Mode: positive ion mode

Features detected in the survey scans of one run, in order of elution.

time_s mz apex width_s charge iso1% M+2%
508 185.924 1.4e1 8 - - -
509 109.968 1.2e1 14 - - -
509 179.064 6.1e0 12 - - -
509 553.252 5.1e0 8 - - -
509 131.971 4.1e0 6 - - -
510 387.186 1.4e1 5 - - -
510 161.968 8.1e0 8 - - -
510 211.427 6.1e0 7 - - -
510 119.010 3.0e0 11 - - -
511 159.964 7.1e0 9 - - -
512 112.957 1.7e1 24 - - -
512 243.882 1.7e1 7 - - -
513 391.283 1.2e1 15 - - -
513 103.964 1.0e1 6 - - -
513 116.951 4.7e0 7 - - -
514 183.930 1.1e1 12 - - -
514 418.226 8.1e0 10 - - -
514 109.515 5.1e0 18 - - -
515 135.974 1.8e1 14 - - -
515 158.004 1.3e1 9 - - -
515 313.903 1.2e1 9 - - -
515 320.241 7.1e0 9 - - -
515 126.978 6.1e0 9 - - -
516 387.177 1.7e1 9 - - -
517 243.889 1.6e1 10 - - -
517 109.971 1.5e1 14 - - -
518 185.926 1.6e1 15 - - -
518 189.926 7.1e0 16 - - -
519 555.247 1.5e1 7 - - -
519 100.220 6.8e0 7 - - -
520 111.522 1.6e1 5 - - -
520 108.514 1.5e1 11 - - -
521 108.962 1.6e1 38 - - -
521 153.959 1.6e1 27 - - -
521 184.923 1.3e1 7 - - -
521 100.934 4.2e0 7 - - -
525 124.960 1.6e1 27 - - -
525 116.970 1.5e1 13 - - -
525 171.147 4.1e0 9 - - -
526 291.891 1.2e1 15 - - -
